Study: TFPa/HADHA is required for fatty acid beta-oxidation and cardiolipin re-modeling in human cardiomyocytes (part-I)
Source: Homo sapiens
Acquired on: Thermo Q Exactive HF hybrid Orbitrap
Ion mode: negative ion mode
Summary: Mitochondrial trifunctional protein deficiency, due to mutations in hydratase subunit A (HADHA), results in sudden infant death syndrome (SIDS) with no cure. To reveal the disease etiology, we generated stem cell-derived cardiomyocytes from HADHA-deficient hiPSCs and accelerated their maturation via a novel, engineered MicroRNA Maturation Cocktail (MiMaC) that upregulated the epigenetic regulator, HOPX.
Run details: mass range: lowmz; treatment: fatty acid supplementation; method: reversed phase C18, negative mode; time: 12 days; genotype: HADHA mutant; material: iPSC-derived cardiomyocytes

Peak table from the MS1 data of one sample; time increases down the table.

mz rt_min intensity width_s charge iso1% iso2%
806.6072 7.14 2.9e5 3 1 44 -
159.9779 7.14 2.3e5 15 - - -
669.5799 7.14 2.2e5 3 1 50 -
212.1316 7.15 8.0e5 9 1 11 -
695.5951 7.15 2.4e5 4 1 58 -
116.9713 7.15 1.5e5 7 - - -
146.9649 7.16 7.5e5 2 - - -
668.5768 7.16 2.5e5 3 - - -
212.0150 7.17 6.2e5 4 - - -
212.0588 7.17 3.9e5 10 - - -
899.7240 7.17 5.7e5 5 - - -
885.7083 7.17 3.0e5 4 1 46 -
114.9350 7.19 2.2e5 16 - - -
782.6081 7.20 8.4e5 11 1 53 20
900.7272 7.20 2.7e5 6 - - -
902.6883 7.20 2.1e5 4 1 47 -
416.2839 7.20 1.6e5 8 - - -
211.2264 7.21 1.8e5 7 - - -
212.9286 7.21 1.6e5 5 - - -
687.5575 7.22 1.0e6 5 1 43 11
331.2673 7.22 4.4e5 11 - - -
799.6668 7.22 3.1e5 5 1 58 -
876.6782 7.22 3.0e5 6 - - -
674.5453 7.22 2.7e5 4 1 27 -
706.6362 7.22 1.7e5 5 1 41 -
717.5686 7.23 1.0e6 5 1 47 12
941.6949 7.23 5.3e5 5 1 51 -
955.7106 7.23 4.0e5 6 1 50 -
171.1018 7.23 1.8e5 5 - - -
451.4519 7.23 1.7e5 4 - - -
259.1188 7.23 1.4e5 6 - - -
294.1794 7.24 1.5e5 11 - - -
673.5419 7.24 5.6e5 5 - - -
849.6641 7.24 5.2e5 6 1 55 52
637.5423 7.24 2.7e5 5 - - -
286.1115 7.24 2.4e5 23 1 16 -
927.6802 7.24 2.0e5 5 - - -
708.5425 7.24 1.6e5 3 - - -
212.0651 7.25 8.7e5 64 - - -
302.0886 7.25 3.4e5 7 - - -
132.0556 7.25 3.3e5 124 - - -
692.6206 7.25 2.4e5 9 - - -
345.1375 7.25 2.0e5 7 - - -
145.0508 7.25 2.0e5 47 - - -
877.6846 7.25 1.9e5 5 - - -
166.0320 7.25 1.8e5 19 - - -
681.5245 7.25 1.8e5 5 1 62 25
623.5264 7.25 1.6e5 2 - - -
605.4465 7.25 1.4e5 5 - - -
405.3041 7.25 1.4e5 5 - - -
212.1279 7.26 5.4e5 3 - - -
118.0398 7.27 5.1e5 40 - - -
220.0196 7.29 1.4e5 4 - - -
116.9273 7.30 7.1e5 4 - - -
114.9350 7.30 2.2e5 6 - - -
771.6397 7.30 1.8e5 4 1 23 -
481.3309 7.30 1.5e5 4 - - -
808.6237 7.31 7.0e5 4 1 46 -
339.2328 7.32 1.4e5 4 - - -
211.2299 7.33 1.9e5 3 - - -
212.9242 7.33 1.9e5 3 - - -
255.0726 7.33 1.6e5 11 - - -
557.4943 7.33 1.4e5 2 - - -
116.9273 7.34 8.0e5 3 - - -
718.6127 7.34 3.5e5 4 1 50 17
745.6324 7.34 2.8e5 4 - - -
819.6406 7.34 2.0e5 5 1 72 -
142.0400 7.34 1.8e5 73 - - -
742.6578 7.34 1.6e5 4 1 34 -
473.2823 7.34 1.5e5 5 - - -
655.2436 7.34 1.5e5 4 - - -
658.5271 7.35 9.8e5 5 1 45 -
101.9325 7.35 6.5e5 37 - - -
163.8879 7.35 5.0e5 4 - - -
163.8923 7.35 2.7e5 4 - - -
311.1688 7.35 2.1e5 7 - - -
164.1388 7.35 2.1e5 4 - - -
359.1534 7.35 2.0e5 14 - - -
383.1746 7.35 2.0e5 7 1 18 -
493.3598 7.35 1.9e5 7 - - -
160.3841 7.35 1.8e5 4 - - -
777.5933 7.35 1.6e5 2 - - -
465.3257 7.35 1.4e5 5 - - -
822.6141 7.35 1.4e5 4 - - -
655.8470 7.35 1.4e5 4 - - -
212.1339 7.36 7.2e5 10 - - -
139.0059 7.36 6.5e5 10 - - -
141.0521 7.36 2.2e5 7 - - -
434.3384 7.36 2.2e5 8 - - -
119.0238 7.36 2.2e5 12 - - -
297.2435 7.36 1.4e5 6 - - -
655.8708 7.36 1.4e5 3 - - -
212.0182 7.37 8.5e5 12 1 13 -
393.2847 7.37 3.7e5 14 1 36 -
644.5465 7.37 3.5e5 4 - - -
116.9712 7.37 2.3e5 7 - - -
663.5574 7.37 1.8e5 4 - - -
563.3990 7.37 1.4e5 5 - - -
270.9748 7.37 1.4e5 6 - - -
367.2440 7.38 1.4e6 11 1 21 40
119.9457 7.38 3.8e5 9 - - -
325.1841 7.38 3.3e5 7 1 16 -
619.4618 7.38 3.0e5 5 - - -
577.4147 7.38 2.4e5 9 - - -
276.9917 7.38 2.4e5 7 - - -
102.9307 7.38 2.2e5 9 - - -
420.3229 7.38 2.2e5 4 - - -
379.2684 7.38 2.1e5 3 - - -
160.9729 7.38 2.1e5 11 - - -
605.4470 7.38 1.9e5 6 - - -
155.0703 7.38 1.8e5 4 - - -
389.2911 7.38 1.6e5 4 - - -
578.4174 7.38 1.6e5 2 - - -
405.3041 7.38 1.6e5 6 - - -
805.6234 7.38 1.5e5 3 1 70 -
341.1277 7.38 1.5e5 4 - - -
339.1999 7.38 1.5e5 2 - - -
673.4820 7.38 1.5e5 3 - - -
155.0007 7.38 1.5e5 8 - - -
116.9273 7.39 8.4e5 10 - - -
114.9350 7.39 2.0e5 8 - - -
115.9195 7.39 1.1e6 15 - - -
116.9196 7.39 1.9e5 7 - - -
220.0196 7.39 1.7e5 4 - - -
684.5424 7.39 1.5e5 3 - - -
379.2796 7.39 1.4e5 7 - - -
369.1589 7.39 1.4e5 10 - - -
657.5240 7.40 7.5e5 4 - - -
826.6344 7.40 4.7e5 5 1 57 10
212.9267 7.40 1.8e5 5 - - -
211.2272 7.40 1.7e5 7 - - -
481.3310 7.40 1.5e5 4 - - -
212.1297 7.41 7.5e5 4 - - -
212.0142 7.41 3.3e5 2 - - -
211.2300 7.42 2.0e5 2 - - -
215.8994 7.42 1.5e5 4 - - -
131.0352 7.42 1.4e5 3 - - -
106.0398 7.43 5.1e5 194 - - -
693.5692 7.43 4.3e5 4 1 53 -
707.5853 7.44 7.4e5 5 1 52 -
624.5941 7.44 5.8e5 4 1 45 -
800.6192 7.44 5.6e5 4 1 45 -
732.6333 7.44 1.7e5 2 - - -
638.6100 7.45 7.0e5 4 1 33 -
847.6635 7.45 2.3e5 6 1 86 -
291.0073 7.45 1.5e5 3 - - -
952.7065 7.45 1.4e5 3 - - -
875.7235 7.45 1.4e5 3 1 70 -
176.6589 7.45 2.4e5 4 - - -
173.1550 7.45 1.9e5 4 - - -
788.6392 7.45 1.7e5 5 - - -
722.6310 7.45 1.4e5 4 - - -
804.6045 7.45 1.4e5 4 - - -
870.7052 7.46 1.1e6 6 1 58 16
856.6891 7.47 4.5e5 6 1 77 27
846.6607 7.47 4.2e5 6 - - -
731.6308 7.47 2.9e5 4 - - -
810.6849 7.47 2.1e5 5 1 63 -
873.6783 7.47 1.8e5 5 - - -
212.0212 7.48 5.1e5 4 - - -
178.0613 7.48 1.8e5 3 - - -
212.1324 7.48 8.5e5 7 - - -
208.3529 7.48 1.5e5 13 - - -
119.0239 7.49 2.3e5 10 - - -
313.0786 7.49 1.6e5 4 - - -
215.8968 7.49 1.6e5 4 - - -
620.5983 7.50 5.5e5 5 1 51 -
141.0001 7.50 4.8e5 20 - - -
239.0593 7.50 2.4e5 4 - - -
165.0400 7.50 1.9e5 4 - - -
938.6920 7.51 1.4e5 5 - - -
780.5827 7.52 9.4e5 4 1 56 18
212.9248 7.52 1.9e5 4 - - -
211.2281 7.52 1.7e5 3 - - -
689.5731 7.53 2.5e5 5 1 57 -
790.6039 7.53 1.8e5 4 1 50 -
640.5813 7.54 7.3e5 4 1 38 30
735.6276 7.54 2.1e5 5 - - -
764.5874 7.54 2.0e5 3 1 46 -
732.6532 7.54 1.9e5 6 - - -
212.0590 7.55 3.8e5 39 - - -
212.0151 7.56 5.5e5 4 - - -
212.1001 7.56 1.4e5 5 - - -
115.9195 7.57 1.1e6 3 - - -
788.5460 7.57 2.3e5 10 - - -
711.6172 7.58 2.3e5 4 - - -
888.7078 7.58 1.9e5 5 1 51 -
708.6081 7.59 1.6e5 5 - - -
808.6027 7.59 1.4e5 2 - - -
117.9274 7.61 1.4e5 9 - - -
158.9382 7.61 1.5e5 9 - - -
122.0347 7.62 1.9e5 3 - - -
212.1278 7.63 5.5e5 4 - - -
115.9195 7.63 1.0e6 4 - - -
116.9273 7.64 8.2e5 12 - - -
481.3309 7.66 1.8e5 10 1 23 45
212.0179 7.66 8.1e5 16 1 9 -
208.3538 7.67 1.4e5 6 - - -
144.0556 7.68 3.1e5 117 - - -
119.0239 7.68 2.3e5 16 - - -
684.6093 7.68 2.1e5 4 - - -
212.0968 7.68 1.6e5 9 - - -
708.6522 7.69 1.1e6 4 1 52 12
669.5685 7.69 1.1e6 4 1 46 11
694.6365 7.69 8.8e5 4 1 50 9
784.6239 7.69 8.5e5 5 1 49 -
492.3622 7.69 8.0e5 8 - - -
655.5526 7.69 5.7e5 4 1 46 -
715.5893 7.69 4.6e5 3 1 45 -
711.6268 7.69 2.9e5 4 - - -
759.6145 7.69 2.8e5 5 1 49 -
758.6079 7.69 2.6e5 4 - - -
701.5731 7.69 2.4e5 3 1 49 -
685.6115 7.69 1.7e5 4 - - -
493.3593 7.69 1.7e5 7 - - -
577.4150 7.69 1.6e5 7 1 61 -
777.5935 7.69 1.5e5 6 1 61 -
359.1536 7.69 1.4e5 11 - - -
680.6205 7.69 1.4e5 2 - - -
733.6002 7.70 7.8e5 4 1 55 16
719.5843 7.70 5.4e5 4 1 58 17
141.0001 7.70 4.8e5 14 - - -
682.6363 7.70 4.3e5 4 1 47 -
668.6210 7.70 3.4e5 4 - - -
619.4620 7.70 3.0e5 6 1 46 -
164.0456 7.70 2.9e5 29 - - -
253.2172 7.70 1.5e5 9 - - -
705.5538 7.70 1.4e5 6 - - -
212.9247 7.72 2.1e5 3 - - -
121.0283 7.72 1.6e5 5 - - -
810.6399 7.72 3.9e5 6 1 58 -
150.0009 7.72 1.7e5 6 - - -
669.6240 7.72 1.4e5 4 - - -
146.9649 7.73 1.1e6 13 - - -
212.1287 7.73 6.9e5 3 - - -
434.3385 7.73 1.9e5 8 - - -
243.9531 7.75 2.0e5 7 - - -
208.3505 7.75 1.5e5 8 - - -
212.9267 7.75 2.6e5 2 - - -
211.2271 7.75 2.4e5 4 - - -
819.6410 7.75 2.2e5 7 - - -
420.3230 7.75 1.7e5 7 - - -
115.9195 7.76 1.1e6 4 - - -
726.6627 7.76 3.4e5 4 1 52 -
712.6468 7.76 2.6e5 3 1 47 -
605.4466 7.76 1.8e5 7 1 48 -
171.0666 7.76 1.4e5 11 - - -
212.0197 7.77 7.5e5 6 - - -
139.0059 7.77 3.7e5 20 - - -
720.6525 7.77 2.3e5 4 1 39 -
702.6184 7.77 2.1e5 4 1 59 -
729.6376 7.77 1.6e5 4 1 59 -
694.6363 7.80 7.7e5 5 1 43 13
670.5923 7.80 6.4e5 5 1 44 -
697.6110 7.80 5.7e5 5 - - -
681.6240 7.80 2.3e5 4 - - -
711.6275 7.80 2.1e5 5 - - -
684.6084 7.80 2.0e5 4 - - -
481.3309 7.80 1.9e5 11 1 43 -
794.5990 7.80 1.9e5 4 - - -
212.1314 7.80 7.8e5 20 - - -
112.9844 7.81 6.8e5 38 - - -
212.0160 7.83 7.6e5 6 1 11 -
680.6204 7.83 4.1e5 5 - - -
698.6141 7.83 2.6e5 4 - - -
672.5902 7.83 2.1e5 4 - - -
795.5986 7.83 1.7e5 5 - - -
658.5924 7.83 1.5e5 4 - - -
685.6112 7.83 1.4e5 6 1 67 -
215.8994 7.83 1.4e5 3 - - -
143.9903 7.84 1.9e5 10 - - -
212.0967 7.85 1.9e5 11 - - -
212.1291 7.86 7.1e5 3 1 11 -
394.2630 7.87 6.6e5 25 1 21 -
817.6522 7.87 2.5e5 4 1 70 -
116.9273 7.88 8.8e5 5 - - -
212.0850 7.88 8.6e5 30 - - -
146.9649 7.89 1.3e6 10 - - -
368.2473 7.89 3.5e5 26 - - -
116.9713 7.89 2.4e5 31 - - -
160.9729 7.89 2.3e5 28 - - -
303.2330 7.89 2.1e5 8 - - -
114.9351 7.90 2.2e5 24 - - -
220.0196 7.91 2.0e5 24 - - -
369.2408 7.92 5.7e5 25 - - -
116.9196 7.92 1.8e5 28 - - -
508.3498 7.92 1.7e5 11 - - -
132.0192 7.92 4.7e5 358 - - -
208.3519 7.92 1.4e5 7 - - -
239.0594 7.93 2.6e5 4 - - -
245.0679 7.93 1.5e5 2 - - -
313.0785 7.93 1.5e5 3 - - -
165.0401 7.93 1.4e5 4 - - -
121.9429 7.94 2.1e5 4 - - -
121.0395 7.94 2.0e5 54 - - -
166.0320 7.94 1.9e5 24 - - -
379.2690 7.94 1.8e5 9 - - -
223.0197 7.94 1.7e5 29 - - -
605.4467 7.94 1.7e5 3 - - -
211.2268 7.94 1.6e5 5 - - -
159.9780 7.95 2.5e5 22 - - -
211.2296 7.95 2.0e5 3 - - -
212.9249 7.95 1.9e5 2 - - -
166.9928 7.95 1.4e5 6 - - -
294.1792 7.95 1.4e5 2 - - -
212.0203 7.95 6.4e5 2 - - -
203.0227 7.96 1.6e5 6 - - -
188.9709 7.97 4.3e5 36 - - -
212.0557 7.97 3.3e5 11 - - -
127.0365 7.97 2.4e5 7 - - -
187.0090 7.97 3.4e5 7 - - -
684.2648 7.97 3.2e5 4 - - -
666.5678 7.97 1.9e5 3 - - -
291.0438 7.97 1.8e5 5 - - -
688.5258 7.97 1.8e5 3 - - -
112.9844 7.98 8.0e5 14 - - -
270.9749 7.98 2.7e5 9 - - -
669.2491 7.98 2.4e5 5 - - -
170.9005 7.99 1.1e6 4 2 11 -
171.1466 7.99 9.5e5 4 - - -
687.5611 7.99 9.4e5 5 1 37 -
167.3919 7.99 6.7e5 5 - - -
171.1514 7.99 5.4e5 4 - - -
683.8956 7.99 4.3e5 4 - - -
269.2486 7.99 3.2e5 4 - - -
167.6428 7.99 3.0e5 5 - - -
383.1744 7.99 2.9e5 6 - - -
879.8036 7.99 2.5e5 3 - - -
705.9440 7.99 2.2e5 3 - - -
164.8850 7.99 2.2e5 3 - - -
479.4830 7.99 2.2e5 3 - - -
171.1382 7.99 2.2e5 3 - - -
819.6400 8.00 6.6e5 4 1 71 -
212.1334 8.00 6.3e5 3 - - -
709.6006 8.00 6.2e5 3 1 43 -
311.1687 8.00 5.6e5 4 - - -
167.3965 8.00 3.8e5 5 - - -
907.8344 8.00 3.4e5 3 - - -
262.9762 8.00 1.6e5 17 - - -
433.3356 8.00 1.2e6 7 1 32 -
293.1759 8.00 1.1e6 8 - - -
325.1841 8.00 7.9e5 4 1 12 -
159.9746 8.00 7.8e5 48 - - -
119.9458 8.00 4.7e5 5 - - -
577.4150 8.00 2.7e5 4 - - -
284.9905 8.00 2.3e5 5 - - -
291.0074 8.00 2.3e5 3 - - -
158.9783 8.00 1.4e5 4 - - -
139.0059 8.01 1.2e6 9 - - -
101.9325 8.01 7.5e5 12 - - -
417.3223 8.01 6.8e5 8 1 16 -
507.3754 8.01 4.7e5 7 - - -
339.1997 8.01 3.4e5 2 - - -
777.5939 8.01 3.4e5 6 1 75 -
132.0554 8.01 2.8e5 2 - - -
805.6247 8.01 2.5e5 7 - - -
806.6288 8.01 2.2e5 3 - - -
795.5960 8.01 2.1e5 3 - - -
209.0040 8.01 2.0e5 22 - - -
341.1276 8.01 2.0e5 3 - - -
223.0196 8.01 1.9e5 2 - - -
828.6509 8.02 3.7e5 5 - - -
722.4722 8.02 1.9e5 3 - - -
160.9729 8.03 3.0e5 4 - - -
735.6157 8.03 1.8e5 4 - - -
822.6146 8.03 1.4e5 2 - - -
156.9800 8.04 3.9e5 7 - - -
697.4646 8.04 2.7e5 5 - - -
116.9333 8.04 1.5e5 1 - - -
367.2440 8.05 1.4e6 6 1 19 40
102.9307 8.05 2.3e5 3 - - -
122.0347 8.05 2.1e5 6 - - -
829.6536 8.05 1.7e5 4 - - -
220.0197 8.05 1.5e5 4 - - -
120.0555 8.06 4.2e5 112 - - -
737.6430 8.06 3.3e5 3 1 51 -
710.6245 8.06 3.1e5 4 - - -
668.6133 8.06 1.7e5 4 - - -
145.0507 8.06 1.5e5 6 - - -
158.9380 8.06 1.8e5 3 - - -
136.8905 8.07 3.2e5 6 - - -
652.6256 8.10 1.2e6 3 1 51 12
734.6685 8.10 7.6e5 4 1 42 10
720.6519 8.10 7.3e5 4 1 53 7
735.4800 8.10 6.1e5 3 2 84 -
788.5455 8.10 1.5e5 8 - - -
208.3518 8.10 1.5e5 7 - - -
212.0175 8.11 8.1e5 20 - - -
132.0555 8.11 2.7e5 11 - - -
114.9350 8.11 2.4e5 8 - - -
212.1290 8.12 8.2e5 9 - - -
648.6292 8.14 1.2e6 5 1 47 14
808.6139 8.14 5.4e5 5 1 57 -
177.1629 8.14 2.2e5 4 - - -
718.6731 8.14 2.0e5 3 1 24 -
806.6272 8.14 2.0e5 8 1 49 -
173.6589 8.14 1.8e5 2 - - -
256.0829 8.14 1.5e5 11 - - -
211.2266 8.15 2.1e5 3 - - -
212.9245 8.16 1.8e5 4 - - -
